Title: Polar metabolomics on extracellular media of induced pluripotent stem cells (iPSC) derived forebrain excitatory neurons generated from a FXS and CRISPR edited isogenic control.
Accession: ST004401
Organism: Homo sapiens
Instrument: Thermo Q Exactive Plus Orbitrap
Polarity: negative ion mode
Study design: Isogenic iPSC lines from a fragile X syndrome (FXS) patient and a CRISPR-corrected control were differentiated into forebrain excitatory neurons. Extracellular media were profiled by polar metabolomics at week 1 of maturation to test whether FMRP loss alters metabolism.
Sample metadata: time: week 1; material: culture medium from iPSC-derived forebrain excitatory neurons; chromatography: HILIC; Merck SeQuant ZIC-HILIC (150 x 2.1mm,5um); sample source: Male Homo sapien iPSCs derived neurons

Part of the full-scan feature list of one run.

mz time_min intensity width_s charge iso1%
72.992 9.51 3.9e5 7 - -
89.023 9.53 9.8e5 13 1 6
132.056 9.58 6.3e5 6 - -
76.969 9.58 5.0e5 23 - -
80.964 9.58 3.7e5 29 - -
133.013 9.63 7.5e5 12 - -
193.025 9.63 4.5e5 16 - -
131.034 9.65 2.0e6 12 1 7
71.012 9.65 3.6e5 6 - -
193.043 9.65 3.1e5 16 - -
410.064 9.68 4.5e5 28 - -
130.086 9.70 3.7e6 12 - -
395.064 9.70 2.8e6 17 - -
387.078 9.70 1.3e6 20 1 14
103.002 9.70 1.1e6 22 - -
85.028 9.70 6.8e5 17 1 6
394.068 9.70 6.7e5 17 - -
603.091 9.70 6.1e5 22 - -
163.024 9.70 5.8e5 23 1 7
625.086 9.70 3.8e5 23 1 22
193.035 9.72 5.5e7 23 1 7
89.023 9.72 1.3e6 29 - -
93.033 9.72 4.9e5 202 - -
113.023 9.75 4.1e6 23 - -
409.060 9.75 3.3e6 29 - -
175.024 9.75 1.8e6 25 1 7
114.055 9.75 1.2e6 9 - -
101.023 9.75 9.0e5 15 - -
72.992 9.75 6.6e5 13 - -
157.013 9.75 5.0e5 23 1 8
396.067 9.75 4.1e5 16 1 22
133.013 9.77 1.0e6 17 1 5
71.012 9.77 3.5e5 10 - -
107.035 9.80 2.4e6 7 - -
91.029 9.80 5.1e5 10 - -
118.040 9.80 4.7e5 28 - -
136.051 9.80 3.5e5 20 - -
193.044 9.80 3.3e5 12 - -
80.964 9.84 3.9e5 13 - -
83.024 9.92 6.1e5 22 1 4
